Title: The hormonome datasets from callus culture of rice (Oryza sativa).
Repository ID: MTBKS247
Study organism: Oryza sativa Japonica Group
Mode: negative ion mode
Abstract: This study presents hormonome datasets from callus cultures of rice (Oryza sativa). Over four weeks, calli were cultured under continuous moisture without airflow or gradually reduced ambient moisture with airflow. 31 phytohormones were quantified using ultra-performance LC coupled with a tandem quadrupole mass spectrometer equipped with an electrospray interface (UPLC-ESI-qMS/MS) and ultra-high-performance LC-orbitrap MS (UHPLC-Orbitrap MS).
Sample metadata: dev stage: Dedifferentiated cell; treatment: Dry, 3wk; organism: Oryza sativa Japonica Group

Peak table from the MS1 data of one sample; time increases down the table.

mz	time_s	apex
291.046	364	4.5e3
289.051	365	2.3e4
291.091	366	3.9e5
291.172	370	2.6e5
289.166	370	1.3e7
291.181	370	3.1e5
290.988	372	9.3e2
289.012	376	4.6e3
291.165	378	2.9e5
289.113	380	8.1e5
291.117	381	1.1e4
289.120	383	6.0e3
289.187	383	3.5e3
291.181	384	3.6e5
289.086	384	2.5e4
289.140	385	1.5e4
289.122	385	4.2e3
289.051	385	5.8e3
291.145	385	6.6e5
289.143	387	1.5e4
291.091	387	2.0e6
291.108	389	2.5e5
289.166	389	4.3e6
291.171	389	7.3e4
289.105	390	3.4e4
289.051	394	1.1e5
291.161	394	1.4e3
291.047	396	8.0e3
289.076	397	4.0e4
290.988	398	1.8e3
289.039	399	7.2e3
289.143	400	1.4e4
289.061	400	1.3e4
289.202	400	5.3e3
291.135	401	2.2e4
289.130	401	1.5e6
291.055	402	4.3e4
291.099	403	8.9e4
291.063	403	1.7e4
291.181	405	3.6e5
289.113	410	2.9e5
291.096	411	4.1e5
289.083	413	2.9e6
291.055	414	1.1e5
289.105	415	4.5e4
289.062	415	1.2e4
291.159	416	2.0e3
291.012	417	3.1e3
289.122	420	5.8e3
289.049	420	2.8e3
291.181	421	3.4e5
289.076	421	3.0e5
289.187	423	3.8e3
289.093	425	8.4e4
291.091	429	4.0e5
289.130	430	1.0e6
289.084	430	2.6e5
291.055	431	1.8e5
291.145	432	4.6e5
291.171	435	1.5e5
289.166	435	7.8e6
291.099	436	8.0e4
289.062	437	1.7e4
291.009	439	8.8e2
289.094	442	9.5e4
291.136	446	2.2e5
289.130	447	3.0e6
291.145	448	1.1e6
291.091	448	3.0e5
137.049	451	1.0e4
136.992	452	4.0e3
137.020	453	1.7e3
141.092	454	1.5e4
137.004	454	9.9e2
141.017	455	2.5e4
137.036	456	3.8e3
140.986	456	2.4e4
136.999	456	1.1e3
141.050	456	6.6e3
137.020	458	7.5e3
136.992	459	5.5e3
137.036	460	3.2e3
141.002	461	6.9e2
141.031	461	3.7e3
140.983	461	1.2e3
136.999	463	1.2e3
141.067	463	9.2e2
141.038	464	8.8e2
137.072	465	6.5e2
137.029	466	1.4e3
141.075	467	4.3e3
141.050	468	2.0e4
140.986	468	2.6e4
141.019	468	2.2e4
137.024	469	2.3e5
141.050	470	2.6e4
137.004	471	8.9e2
137.036	471	3.0e3
137.020	472	1.7e3
140.994	473	7.9e2
